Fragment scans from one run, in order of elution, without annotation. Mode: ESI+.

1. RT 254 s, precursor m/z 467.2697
[121.0362, 8]
[195.1721, 10]
[251.1259, 9]
[252.1249, 11]
[265.1357, 10]
[293.2051, 12]
[412.2795, 8]
[449.2627, 27]
[465.2578, 35]
[467.2758, 100]

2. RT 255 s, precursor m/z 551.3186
[157.1012, 14]
[184.0710, 65]
[225.1111, 16]
[251.1251, 16]
[279.1597, 22]
[548.2924, 17]
[548.3464, 16]
[549.2975, 51]
[549.3791, 19]
[551.3201, 100]

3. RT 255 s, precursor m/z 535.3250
[109.0621, 23]
[241.1467, 15]
[297.1835, 12]
[347.2055, 13]
[420.2022, 12]
[477.2885, 13]
[478.2899, 13]
[517.3149, 13]
[533.3022, 49]
[535.3244, 100]

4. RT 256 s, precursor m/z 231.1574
[123.1182, 8]
[130.1165, 9]
[149.1359, 10]
[159.1169, 11]
[173.1330, 5]
[174.1084, 12]
[181.1617, 8]
[198.1203, 9]
[231.1597, 100]

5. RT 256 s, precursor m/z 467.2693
[225.1036, 15]
[249.1445, 21]
[251.1200, 25]
[275.2025, 14]
[351.1769, 17]
[411.1844, 16]
[450.2639, 16]
[465.2093, 22]
[465.2660, 43]
[467.2730, 100]

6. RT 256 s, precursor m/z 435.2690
[181.0484, 27]
[191.0690, 28]
[208.0706, 16]
[226.0826, 19]
[227.1290, 35]
[233.0824, 15]
[245.1349, 40]
[246.1405, 15]
[433.2583, 27]
[435.2704, 100]

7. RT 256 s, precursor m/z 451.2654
[99.0424, 10]
[125.0932, 10]
[191.1258, 8]
[224.1411, 11]
[225.1113, 9]
[227.1273, 26]
[245.1440, 19]
[415.2350, 15]
[449.2542, 42]
[451.2711, 100]

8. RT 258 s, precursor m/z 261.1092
[99.0841, 6]
[109.1028, 10]
[123.1066, 9]
[149.1335, 11]
[157.1790, 10]
[197.1197, 11]
[261.1093, 100]

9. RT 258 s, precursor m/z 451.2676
[125.0942, 16]
[227.1235, 25]
[233.0790, 22]
[245.1379, 100]
[246.1384, 29]
[309.1756, 19]
[415.2286, 69]
[416.2556, 23]
[433.2542, 52]
[449.2532, 47]

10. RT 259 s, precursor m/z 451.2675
[171.1022, 9]
[211.0992, 9]
[233.0777, 13]
[237.1289, 6]
[309.1613, 10]
[415.2249, 8]
[433.2713, 10]
[434.2685, 9]
[449.2562, 27]
[451.2693, 100]

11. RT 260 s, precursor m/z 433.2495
[209.0843, 19]
[227.1270, 71]
[245.1365, 73]
[246.1373, 21]
[347.2129, 18]
[397.2219, 27]
[415.2315, 100]
[416.2386, 28]
[431.2006, 21]
[433.2542, 100]

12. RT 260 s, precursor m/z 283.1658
[107.0487, 100]
[109.0519, 4]
[123.1135, 5]
[147.0792, 7]
[189.1281, 39]
[205.1230, 7]
[220.1318, 5]
[265.1576, 4]
[265.2139, 4]
[283.1692, 88]

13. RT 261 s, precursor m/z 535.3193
[125.0979, 13]
[244.1123, 13]
[251.1272, 17]
[263.1360, 12]
[283.1725, 14]
[309.1658, 23]
[335.1805, 13]
[519.3266, 18]
[533.3065, 75]
[535.3182, 100]

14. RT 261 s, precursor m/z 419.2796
[165.1311, 16]
[220.0769, 13]
[233.1085, 18]
[263.0567, 15]
[297.1121, 14]
[300.1399, 13]
[359.2229, 17]
[417.2306, 37]
[417.2715, 17]
[419.2776, 100]

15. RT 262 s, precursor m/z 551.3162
[143.1057, 11]
[184.0708, 15]
[265.1385, 15]
[291.1521, 13]
[335.1807, 15]
[475.2094, 13]
[548.3198, 14]
[548.3637, 17]
[549.3087, 46]
[551.3156, 100]

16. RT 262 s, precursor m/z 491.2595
[146.0912, 32]
[153.0886, 29]
[178.0657, 31]
[191.0671, 48]
[227.1245, 85]
[245.1367, 100]
[301.1610, 31]
[341.1378, 28]
[471.2571, 49]
[489.2797, 40]

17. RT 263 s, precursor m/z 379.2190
[121.0368, 15]
[152.0389, 14]
[308.2164, 26]
[361.2051, 14]
[361.2744, 22]
[362.2334, 16]
[377.1587, 16]
[377.1969, 23]
[377.2250, 23]
[379.2188, 100]

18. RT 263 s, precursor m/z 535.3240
[89.0597, 8]
[177.0541, 8]
[251.2073, 8]
[309.1699, 13]
[437.2453, 7]
[519.3391, 8]
[533.2247, 7]
[533.2762, 25]
[533.3063, 42]
[535.3193, 100]

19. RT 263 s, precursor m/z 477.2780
[139.0498, 25]
[187.1074, 19]
[227.1292, 23]
[263.1234, 30]
[270.1521, 24]
[313.1122, 22]
[361.2838, 22]
[461.2871, 19]
[475.2689, 100]
[477.2759, 75]

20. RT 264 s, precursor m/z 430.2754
[93.0703, 78]
[118.0444, 70]
[123.0428, 100]
[174.1125, 70]
[175.1077, 70]
[193.0527, 72]
[277.1373, 70]
[277.2156, 70]
[375.2584, 70]
[411.2357, 97]

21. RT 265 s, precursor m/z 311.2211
[97.0968, 20]
[127.0816, 21]
[163.1181, 18]
[165.0727, 18]
[175.1502, 19]
[191.0064, 21]
[193.1189, 21]
[291.1955, 34]
[293.2099, 100]
[294.2144, 19]

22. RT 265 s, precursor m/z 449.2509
[137.0605, 16]
[143.1046, 20]
[191.1090, 21]
[193.1156, 18]
[271.0949, 14]
[309.1711, 15]
[351.2173, 19]
[447.2272, 27]
[447.2960, 17]
[449.2510, 100]

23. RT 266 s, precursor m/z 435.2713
[153.0877, 10]
[255.2280, 9]
[271.1779, 9]
[278.2583, 9]
[297.1428, 9]
[337.2022, 10]
[348.2716, 9]
[433.2241, 27]
[433.2559, 40]
[435.2689, 100]

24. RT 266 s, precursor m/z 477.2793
[125.0974, 26]
[159.0785, 47]
[189.1225, 30]
[223.1268, 25]
[253.1404, 28]
[263.1299, 35]
[319.1527, 30]
[403.2408, 27]
[475.2756, 95]
[477.2864, 100]

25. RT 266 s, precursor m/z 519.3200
[85.0618, 13]
[103.0546, 14]
[221.1511, 13]
[257.1258, 14]
[324.2511, 12]
[367.2095, 13]
[501.3228, 19]
[517.2737, 30]
[517.3135, 17]
[519.3246, 100]

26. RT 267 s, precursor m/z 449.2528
[156.0742, 37]
[165.0890, 17]
[233.0753, 19]
[249.1078, 18]
[307.1411, 24]
[351.2054, 17]
[433.2505, 20]
[447.2410, 36]
[447.2906, 26]
[449.2542, 100]

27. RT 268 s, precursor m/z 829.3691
[147.1146, 33]
[167.0667, 32]
[194.0994, 34]
[243.0484, 87]
[352.2256, 36]
[362.2234, 32]
[377.0650, 100]
[395.0845, 31]
[407.2360, 43]
[827.4340, 35]

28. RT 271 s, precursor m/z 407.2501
[101.0588, 4]
[127.1156, 3]
[139.0480, 4]
[265.1493, 2]
[293.1357, 3]
[307.1878, 3]
[390.2581, 3]
[405.2204, 7]
[405.2517, 4]
[407.2537, 100]

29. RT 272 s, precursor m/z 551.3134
[95.0825, 16]
[167.1057, 15]
[235.1686, 20]
[335.1918, 26]
[337.0981, 12]
[435.2243, 15]
[534.3295, 12]
[549.3052, 100]
[549.3795, 31]
[551.3135, 92]

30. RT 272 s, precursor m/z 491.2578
[99.0460, 35]
[129.0505, 37]
[207.1449, 34]
[208.1259, 34]
[223.1027, 34]
[263.1631, 51]
[475.3006, 38]
[489.2336, 87]
[489.2885, 100]
[491.2637, 91]

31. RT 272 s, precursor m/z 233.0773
[97.0611, 9]
[176.1167, 19]
[179.1096, 17]
[190.0865, 8]
[214.1699, 15]
[229.9918, 3]
[233.0807, 100]

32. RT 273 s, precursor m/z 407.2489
[144.1129, 9]
[147.0709, 9]
[167.1096, 11]
[179.1567, 8]
[251.1217, 10]
[333.1988, 19]
[369.2405, 11]
[405.2657, 24]
[405.3375, 9]
[407.2486, 100]

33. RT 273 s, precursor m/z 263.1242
[181.1129, 7]
[203.1313, 6]
[213.0461, 7]
[219.0553, 5]
[227.1583, 5]
[238.9529, 5]
[239.0361, 5]
[245.2398, 9]
[261.1129, 11]
[263.1222, 100]

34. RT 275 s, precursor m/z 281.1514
[107.0513, 26]
[123.0440, 16]
[133.0663, 16]
[187.1129, 13]
[211.0784, 30]
[213.0783, 16]
[225.0829, 13]
[238.1028, 13]
[263.1573, 32]
[281.1504, 100]

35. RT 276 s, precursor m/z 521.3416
[125.0953, 10]
[144.1082, 9]
[225.1624, 11]
[271.9867, 12]
[284.1476, 11]
[486.3450, 13]
[503.3241, 12]
[519.3051, 63]
[519.3307, 55]
[521.3450, 100]

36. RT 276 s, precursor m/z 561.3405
[165.1209, 21]
[193.1221, 23]
[201.1252, 21]
[227.1273, 33]
[238.1159, 28]
[347.1986, 21]
[541.3046, 39]
[558.3292, 46]
[559.3332, 100]
[561.3358, 73]

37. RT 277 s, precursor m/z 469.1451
[105.0696, 11]
[118.0915, 11]
[121.0967, 11]
[213.1422, 10]
[221.0949, 9]
[225.1015, 11]
[297.1677, 8]
[450.2570, 10]
[467.2622, 16]
[469.1411, 100]

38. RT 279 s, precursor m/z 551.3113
[249.1471, 23]
[251.1146, 17]
[335.1803, 23]
[377.2042, 25]
[460.0094, 18]
[533.2964, 18]
[548.3583, 20]
[549.2964, 74]
[549.3757, 56]
[551.3136, 100]

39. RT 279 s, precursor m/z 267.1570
[99.0996, 11]
[109.0630, 6]
[109.1021, 13]
[191.0903, 14]
[233.1789, 14]
[248.1824, 8]
[249.1487, 12]
[249.1797, 7]
[251.1991, 12]
[267.1549, 100]

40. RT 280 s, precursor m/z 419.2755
[119.0869, 21]
[126.0972, 18]
[227.1302, 29]
[301.1529, 17]
[400.2411, 16]
[402.2643, 14]
[403.2705, 19]
[417.2258, 16]
[417.2553, 19]
[419.2713, 100]

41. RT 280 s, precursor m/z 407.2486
[121.0392, 21]
[125.0974, 24]
[139.0468, 29]
[166.0860, 18]
[206.1283, 18]
[224.1081, 17]
[286.1438, 21]
[373.2299, 19]
[405.2262, 50]
[407.2494, 100]

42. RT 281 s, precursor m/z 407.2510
[109.1004, 7]
[139.0480, 22]
[149.0561, 7]
[210.0415, 8]
[273.2215, 8]
[291.1658, 8]
[292.1628, 8]
[405.2121, 7]
[405.2600, 22]
[407.2529, 100]

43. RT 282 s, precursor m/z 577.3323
[164.0798, 16]
[267.1121, 15]
[289.1750, 19]
[311.1852, 15]
[335.2173, 33]
[337.1055, 21]
[405.2202, 15]
[559.3149, 17]
[575.3422, 36]
[577.3286, 100]

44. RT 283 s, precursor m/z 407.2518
[105.0546, 6]
[113.0581, 7]
[139.0481, 9]
[190.1137, 4]
[235.1651, 4]
[300.0471, 4]
[389.1954, 6]
[405.2214, 7]
[405.2705, 7]
[407.2521, 100]

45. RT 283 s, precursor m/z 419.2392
[227.1237, 7]
[235.1086, 7]
[265.1404, 10]
[290.0991, 7]
[303.1552, 12]
[315.2408, 7]
[403.2605, 7]
[417.2051, 7]
[417.2568, 8]
[419.2389, 100]

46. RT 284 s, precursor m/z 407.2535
[107.0864, 9]
[121.0376, 10]
[147.0840, 12]
[151.0804, 9]
[193.0919, 10]
[219.1007, 11]
[227.0895, 10]
[279.1364, 9]
[283.0692, 12]
[407.2513, 100]

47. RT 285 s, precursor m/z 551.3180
[143.1146, 15]
[147.1182, 21]
[251.1306, 27]
[409.2195, 17]
[531.2832, 17]
[548.3514, 21]
[549.2955, 53]
[549.3416, 51]
[549.3991, 19]
[551.3158, 100]

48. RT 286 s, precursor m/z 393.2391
[121.0366, 93]
[154.1283, 65]
[181.0870, 64]
[190.0871, 70]
[201.1428, 72]
[251.0508, 66]
[350.1333, 66]
[355.2598, 64]
[391.2046, 85]
[391.2456, 100]

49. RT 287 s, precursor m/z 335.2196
[167.0665, 8]
[187.1154, 8]
[203.1348, 9]
[210.0966, 9]
[225.1061, 11]
[299.1074, 8]
[301.2136, 10]
[313.1584, 9]
[333.2057, 25]
[335.2169, 100]

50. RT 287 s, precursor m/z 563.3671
[163.1127, 8]
[181.0456, 8]
[189.1125, 17]
[227.1263, 8]
[361.1949, 7]
[383.2232, 8]
[391.2059, 9]
[447.2714, 12]
[561.3444, 39]
[563.3716, 100]

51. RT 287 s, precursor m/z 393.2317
[109.1034, 42]
[147.1157, 32]
[148.0772, 33]
[211.1114, 31]
[233.1575, 35]
[275.1679, 31]
[309.1199, 31]
[391.2259, 36]
[391.2480, 32]
[393.2283, 100]

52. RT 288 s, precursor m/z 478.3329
[97.0269, 26]
[169.0519, 25]
[193.1155, 27]
[233.0724, 25]
[298.2799, 24]
[301.1960, 28]
[359.2062, 26]
[461.3283, 24]
[475.2615, 40]
[478.3346, 100]

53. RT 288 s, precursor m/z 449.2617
[95.0849, 5]
[121.0371, 9]
[123.1223, 4]
[139.1095, 4]
[213.1255, 4]
[291.1635, 5]
[431.2564, 22]
[433.2603, 8]
[447.2658, 10]
[449.2665, 100]

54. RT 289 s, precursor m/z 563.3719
[127.0764, 7]
[227.1089, 8]
[227.1746, 8]
[363.2239, 8]
[365.2670, 8]
[447.2767, 13]
[461.2775, 8]
[543.3362, 11]
[561.3312, 48]
[563.3688, 100]

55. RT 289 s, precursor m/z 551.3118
[193.0918, 52]
[193.1174, 46]
[283.1590, 64]
[349.2034, 50]
[363.2179, 88]
[394.2386, 44]
[488.3217, 44]
[548.3543, 99]
[549.2977, 100]
[549.3707, 89]

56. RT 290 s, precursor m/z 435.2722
[111.0795, 8]
[121.0409, 8]
[127.1051, 8]
[147.1134, 10]
[166.0952, 10]
[169.1545, 8]
[236.0147, 10]
[303.1609, 10]
[433.2620, 44]
[435.2726, 100]

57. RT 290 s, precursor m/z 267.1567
[91.0592, 11]
[123.1132, 11]
[167.0991, 10]
[171.1201, 18]
[178.0927, 11]
[179.1801, 9]
[183.1405, 12]
[223.1951, 11]
[251.1989, 16]
[267.1531, 100]

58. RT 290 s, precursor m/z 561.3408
[86.0947, 11]
[227.1343, 14]
[245.1383, 14]
[289.1456, 11]
[377.2224, 12]
[403.2446, 12]
[447.2671, 12]
[558.3334, 15]
[559.3311, 20]
[561.3369, 100]

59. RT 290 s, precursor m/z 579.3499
[165.0882, 18]
[255.1580, 20]
[305.1658, 26]
[345.1950, 18]
[361.1985, 21]
[363.2253, 23]
[366.1665, 21]
[577.2962, 22]
[577.3367, 88]
[579.3514, 100]

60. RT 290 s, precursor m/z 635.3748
[125.1038, 21]
[145.0999, 21]
[185.1178, 25]
[294.2414, 26]
[337.1831, 23]
[373.1389, 25]
[375.2078, 19]
[432.2449, 21]
[633.3654, 56]
[635.3654, 100]

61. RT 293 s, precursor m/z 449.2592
[107.0905, 14]
[121.0384, 15]
[230.1696, 17]
[259.0963, 15]
[259.1558, 20]
[306.1805, 18]
[431.2445, 18]
[447.2254, 21]
[447.2783, 46]
[449.2622, 100]

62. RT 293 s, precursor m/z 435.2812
[139.0531, 9]
[187.1510, 6]
[207.0585, 5]
[291.1505, 7]
[341.2220, 4]
[403.0945, 12]
[418.2811, 9]
[433.1456, 18]
[433.2501, 28]
[435.2792, 100]

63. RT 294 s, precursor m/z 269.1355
[123.0311, 22]
[141.0911, 29]
[144.1059, 38]
[175.1152, 22]
[188.0056, 22]
[211.2003, 100]
[233.1492, 20]
[267.1538, 37]
[267.2581, 29]
[269.1385, 27]

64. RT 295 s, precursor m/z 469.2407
[99.0561, 6]
[185.1010, 6]
[209.1460, 6]
[222.1560, 6]
[225.1143, 7]
[276.1590, 5]
[295.2032, 6]
[467.2391, 10]
[467.2957, 13]
[469.2371, 100]

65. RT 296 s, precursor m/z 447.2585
[95.0871, 33]
[225.0653, 40]
[225.1470, 43]
[227.1236, 100]
[239.1318, 49]
[245.1334, 75]
[259.1591, 62]
[429.2566, 44]
[445.2232, 37]
[447.2648, 86]

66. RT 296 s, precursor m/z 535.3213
[141.0907, 14]
[155.1051, 12]
[167.1043, 13]
[184.0685, 36]
[223.0952, 13]
[229.1985, 12]
[533.2626, 44]
[533.3087, 54]
[533.3912, 13]
[535.3210, 100]

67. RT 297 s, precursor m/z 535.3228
[129.0519, 11]
[155.1033, 15]
[184.0721, 12]
[363.2148, 14]
[394.2228, 12]
[517.3620, 14]
[533.2255, 22]
[533.3018, 62]
[533.3550, 12]
[535.3199, 100]

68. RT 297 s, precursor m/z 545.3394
[208.1294, 25]
[227.1322, 23]
[279.1303, 35]
[333.2041, 26]
[349.2044, 21]
[379.2074, 23]
[427.2539, 35]
[543.3044, 47]
[543.3326, 46]
[545.3445, 100]

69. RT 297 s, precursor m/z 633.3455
[279.1449, 47]
[319.1807, 45]
[337.0987, 50]
[347.1854, 61]
[349.1973, 81]
[402.2273, 48]
[615.3497, 51]
[631.3007, 65]
[631.3483, 68]
[633.3439, 100]

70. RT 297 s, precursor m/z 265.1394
[111.0870, 70]
[121.0917, 98]
[131.0491, 67]
[137.0695, 79]
[167.1033, 91]
[209.1187, 91]
[221.1649, 53]
[231.1043, 100]
[247.2127, 56]
[259.1153, 55]

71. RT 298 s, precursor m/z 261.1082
[165.1353, 20]
[177.1243, 38]
[183.1348, 11]
[184.0676, 22]
[185.0943, 28]
[249.0480, 18]
[257.0296, 13]
[261.1050, 100]

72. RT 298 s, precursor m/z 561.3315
[189.1131, 24]
[227.1277, 20]
[231.1175, 21]
[293.2176, 21]
[369.2343, 30]
[387.2303, 29]
[543.3181, 35]
[558.3123, 29]
[559.3217, 79]
[561.3388, 100]

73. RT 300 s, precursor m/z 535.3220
[85.0648, 17]
[193.1164, 25]
[319.1895, 26]
[335.1785, 18]
[349.2281, 20]
[361.1687, 20]
[477.2859, 23]
[532.2825, 18]
[533.3013, 100]
[535.3181, 75]

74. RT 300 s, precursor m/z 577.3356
[111.1143, 29]
[165.0912, 30]
[253.1535, 28]
[254.2495, 38]
[267.1545, 31]
[353.2023, 30]
[361.2008, 26]
[489.2921, 27]
[575.3206, 56]
[577.3332, 100]

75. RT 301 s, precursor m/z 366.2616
[91.0540, 16]
[156.0654, 11]
[198.1122, 9]
[224.1244, 9]
[241.1141, 10]
[267.1537, 9]
[329.2478, 9]
[348.2572, 100]
[349.2595, 26]
[364.1854, 10]

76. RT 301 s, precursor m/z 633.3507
[171.1023, 61]
[189.1094, 58]
[227.1225, 62]
[245.1361, 56]
[445.2459, 45]
[447.2242, 52]
[569.3478, 100]
[630.4093, 46]
[631.3427, 56]
[631.4041, 60]

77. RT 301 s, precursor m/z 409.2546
[83.0136, 34]
[97.1093, 24]
[121.0404, 55]
[138.1035, 28]
[209.1522, 49]
[303.0348, 25]
[330.2846, 26]
[407.1953, 32]
[407.2503, 100]
[409.2586, 62]

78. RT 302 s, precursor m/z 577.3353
[99.0438, 17]
[251.1629, 19]
[267.1098, 14]
[267.1614, 16]
[337.1022, 17]
[363.2130, 14]
[368.2083, 17]
[461.2520, 15]
[575.3153, 60]
[577.3383, 100]

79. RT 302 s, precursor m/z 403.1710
[95.0816, 6]
[171.1383, 9]
[191.1407, 5]
[211.0918, 6]
[227.1254, 5]
[277.1652, 6]
[283.2022, 5]
[367.2520, 5]
[401.2248, 9]
[403.1669, 100]

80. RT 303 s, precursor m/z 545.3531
[345.1980, 27]
[359.2449, 20]
[371.2430, 21]
[429.2117, 19]
[429.2427, 24]
[529.3366, 21]
[529.3582, 19]
[542.3591, 23]
[543.3401, 31]
[545.3474, 100]

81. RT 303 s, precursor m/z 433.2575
[123.0393, 18]
[183.0967, 22]
[184.0715, 18]
[223.1292, 21]
[264.1307, 23]
[271.2217, 17]
[291.1547, 50]
[431.2410, 78]
[431.2799, 17]
[433.2568, 100]

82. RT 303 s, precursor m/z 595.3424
[143.1035, 38]
[189.1281, 23]
[269.1435, 30]
[283.1620, 32]
[335.1838, 26]
[349.1938, 29]
[461.2990, 25]
[521.2792, 25]
[593.3335, 99]
[595.3478, 100]

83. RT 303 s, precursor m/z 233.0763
[103.0990, 13]
[107.0855, 14]
[123.1124, 12]
[173.8317, 4]
[185.0115, 13]
[201.1451, 10]
[202.0585, 12]
[214.2067, 13]
[224.2361, 12]
[233.0765, 100]

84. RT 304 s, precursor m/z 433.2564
[175.1151, 64]
[217.1484, 54]
[222.1279, 57]
[223.0885, 56]
[228.0872, 57]
[259.1772, 55]
[273.1695, 100]
[303.1990, 83]
[415.2470, 59]
[431.2425, 98]

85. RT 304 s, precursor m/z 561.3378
[99.0487, 19]
[219.1048, 15]
[277.1738, 17]
[345.2068, 27]
[377.2329, 18]
[445.2626, 16]
[450.1948, 15]
[525.3230, 14]
[559.3203, 86]
[561.3369, 100]

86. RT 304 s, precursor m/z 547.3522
[121.0435, 17]
[199.1331, 17]
[245.1370, 19]
[249.1457, 23]
[369.2225, 22]
[387.2330, 25]
[429.2507, 25]
[430.2610, 20]
[545.3402, 100]
[547.3569, 90]

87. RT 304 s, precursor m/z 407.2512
[99.0777, 3]
[121.0400, 13]
[122.0445, 3]
[207.1425, 4]
[251.1890, 3]
[389.2433, 25]
[390.2450, 11]
[391.2466, 5]
[405.2199, 7]
[407.2513, 100]

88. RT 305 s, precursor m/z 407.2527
[95.0831, 3]
[118.0892, 2]
[121.0378, 10]
[139.0468, 2]
[165.0894, 2]
[345.2700, 2]
[389.2401, 26]
[390.2529, 4]
[405.2610, 2]
[407.2501, 100]

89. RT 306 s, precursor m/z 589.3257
[203.1050, 74]
[209.1142, 51]
[267.1604, 49]
[281.1533, 53]
[303.1082, 46]
[304.2827, 60]
[349.1701, 47]
[415.2253, 47]
[530.3345, 66]
[589.3223, 100]

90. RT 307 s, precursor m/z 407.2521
[95.0874, 5]
[121.0385, 12]
[224.2008, 4]
[247.1317, 4]
[259.1309, 4]
[373.1106, 5]
[389.2392, 28]
[405.1851, 6]
[405.2199, 12]
[407.2484, 100]

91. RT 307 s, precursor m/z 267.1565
[113.1299, 12]
[167.0964, 10]
[191.1788, 15]
[207.1302, 10]
[209.1171, 14]
[233.1886, 10]
[251.1968, 14]
[251.2444, 13]
[265.1456, 12]
[267.1554, 100]

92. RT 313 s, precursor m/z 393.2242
[131.0843, 59]
[135.0787, 52]
[179.0739, 46]
[187.9768, 44]
[197.0636, 50]
[197.1041, 64]
[225.1132, 45]
[266.1800, 46]
[290.2426, 55]
[393.2209, 100]

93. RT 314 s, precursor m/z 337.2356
[93.0684, 6]
[195.1128, 8]
[207.1085, 7]
[256.1758, 6]
[269.1855, 6]
[281.0967, 6]
[319.2187, 10]
[320.1534, 6]
[335.2180, 26]
[337.2326, 100]

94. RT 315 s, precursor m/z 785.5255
[194.1633, 8]
[268.2614, 100]
[269.2644, 23]
[275.0329, 7]
[300.2228, 7]
[371.3244, 80]
[372.3289, 39]
[616.3590, 7]
[782.4936, 7]
[783.4467, 7]

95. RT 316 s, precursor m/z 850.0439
[236.9564, 4]
[319.9364, 3]
[452.9281, 3]
[543.9596, 6]
[675.9816, 13]
[695.9792, 4]
[807.9995, 100]
[809.0125, 15]
[810.0082, 4]
[850.0455, 35]

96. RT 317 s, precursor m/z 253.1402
[97.0831, 97]
[109.0677, 100]
[165.1259, 68]

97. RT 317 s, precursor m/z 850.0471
[237.9743, 5]
[268.2591, 5]
[339.2076, 6]
[408.9995, 5]
[563.9663, 7]
[675.9721, 9]
[677.0241, 6]
[807.9989, 100]
[808.9863, 26]
[850.0459, 37]

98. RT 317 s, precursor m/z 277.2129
[97.1070, 9]
[109.1049, 12]
[135.1188, 16]
[163.1013, 9]
[165.1266, 8]
[175.1619, 10]
[181.0930, 10]
[259.2022, 10]
[261.2226, 9]
[277.2167, 100]

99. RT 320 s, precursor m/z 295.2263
[121.1000, 26]
[149.1311, 29]
[151.1090, 41]
[163.1152, 25]
[179.1456, 37]
[189.1124, 63]
[193.0778, 23]
[277.2205, 100]
[278.2169, 26]
[295.2299, 87]

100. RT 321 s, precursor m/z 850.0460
[319.9343, 5]
[364.2504, 5]
[543.9590, 7]
[583.9761, 7]
[675.9760, 15]
[676.9805, 6]
[677.3725, 6]
[808.0079, 100]
[809.0036, 15]
[809.0470, 6]

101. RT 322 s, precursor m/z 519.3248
[97.0954, 15]
[105.0654, 16]
[109.0633, 15]
[201.1384, 15]
[227.1259, 20]
[499.3253, 21]
[516.2965, 16]
[517.3060, 73]
[517.3484, 24]
[519.3203, 100]

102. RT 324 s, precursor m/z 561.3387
[195.1265, 10]
[337.0907, 15]
[345.2029, 17]
[346.2040, 11]
[363.2146, 8]
[387.2068, 12]
[395.2786, 7]
[445.2526, 11]
[559.3170, 25]
[561.3375, 100]

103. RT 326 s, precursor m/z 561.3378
[149.0568, 22]
[245.1433, 15]
[337.0986, 19]
[343.1862, 17]
[345.2008, 49]
[346.2112, 17]
[545.3536, 19]
[559.3102, 38]
[559.3489, 21]
[561.3372, 100]

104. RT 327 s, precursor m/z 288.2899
[154.0836, 21]
[167.1488, 22]
[207.1833, 18]
[226.2560, 27]
[239.0583, 21]
[240.2316, 19]
[240.2726, 30]
[242.1898, 20]
[270.2843, 100]
[271.2838, 31]

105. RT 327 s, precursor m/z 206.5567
[105.0329, 100]
[119.0788, 12]
[160.9930, 19]
[178.0022, 7]
[197.0129, 8]
[201.2512, 2]

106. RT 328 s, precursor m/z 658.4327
[278.2853, 6]
[279.2834, 2]
[306.2818, 2]
[308.2925, 28]
[309.2952, 5]
[326.3042, 14]
[327.3115, 3]
[337.1057, 4]
[344.3156, 100]
[345.3195, 20]

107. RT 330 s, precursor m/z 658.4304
[118.0846, 28]
[135.1231, 34]
[167.1064, 31]
[169.0811, 28]
[305.2104, 28]
[308.3065, 45]
[343.2861, 28]
[344.3210, 100]
[345.1583, 37]
[655.3975, 30]

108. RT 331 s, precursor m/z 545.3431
[151.1169, 12]
[224.1329, 11]
[267.1246, 11]
[337.1199, 17]
[345.1992, 19]
[385.2616, 12]
[403.2455, 22]
[429.2556, 17]
[543.3310, 49]
[545.3463, 100]

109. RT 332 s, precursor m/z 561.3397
[245.1177, 13]
[249.1470, 14]
[259.1342, 13]
[265.1406, 14]
[319.1865, 15]
[337.0989, 12]
[345.2025, 16]
[543.3217, 17]
[559.3185, 38]
[561.3339, 100]

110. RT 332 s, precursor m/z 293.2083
[107.0843, 87]
[127.0374, 77]
[139.0739, 100]
[193.1272, 74]
[199.1452, 74]
[233.1801, 61]
[236.0167, 50]
[247.1612, 57]
[275.1898, 56]
[291.2757, 65]

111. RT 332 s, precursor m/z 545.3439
[155.1118, 16]
[184.0704, 20]
[199.1569, 17]
[337.1048, 24]
[403.2311, 20]
[405.2582, 19]
[487.3005, 20]
[543.3373, 56]
[543.3831, 18]
[545.3444, 100]

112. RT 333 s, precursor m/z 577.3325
[193.1201, 24]
[249.1405, 25]
[264.1599, 15]
[277.1806, 18]
[319.2256, 40]
[361.1669, 18]
[414.3070, 19]
[575.3200, 66]
[575.3559, 35]
[577.3367, 100]

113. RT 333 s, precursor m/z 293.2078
[107.0685, 8]
[151.0973, 7]
[153.0947, 10]
[184.1056, 8]
[227.9544, 7]
[231.1010, 9]
[247.9752, 6]
[275.1651, 8]
[291.1926, 6]
[293.2102, 100]

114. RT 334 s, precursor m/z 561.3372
[151.1116, 11]
[226.1144, 12]
[345.2041, 33]
[361.1903, 11]
[375.2055, 11]
[421.2659, 11]
[543.3676, 11]
[559.3183, 27]
[559.3589, 24]
[561.3343, 100]

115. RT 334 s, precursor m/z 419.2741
[139.0350, 8]
[167.1056, 6]
[187.0209, 8]
[247.0816, 7]
[260.1237, 6]
[281.2507, 9]
[389.2612, 6]
[401.2478, 7]
[417.2591, 9]
[419.2771, 100]

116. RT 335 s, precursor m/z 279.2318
[109.1008, 100]
[124.1218, 45]
[136.1196, 57]
[153.1253, 50]
[163.1499, 53]
[167.0594, 62]
[175.1450, 52]
[183.1367, 53]
[243.1684, 57]
[263.1964, 46]

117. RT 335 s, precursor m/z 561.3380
[241.1478, 21]
[251.2882, 17]
[273.1581, 20]
[300.2859, 18]
[319.1844, 16]
[544.3374, 17]
[558.3680, 18]
[559.3047, 17]
[559.3377, 18]
[561.3429, 100]

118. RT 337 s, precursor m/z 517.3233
[175.1465, 27]
[184.0723, 95]
[191.1046, 32]
[263.2318, 80]
[275.1213, 33]
[312.1830, 23]
[337.2693, 23]
[514.3096, 32]
[515.3657, 53]
[517.3171, 100]

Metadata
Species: Homo sapiens
Mass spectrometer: maXis
Preparation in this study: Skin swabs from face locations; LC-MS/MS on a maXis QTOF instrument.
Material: facial skin swab
Time: day 1, 0 hours after first use
Treatment: Colgate facial cleanser
Dataset: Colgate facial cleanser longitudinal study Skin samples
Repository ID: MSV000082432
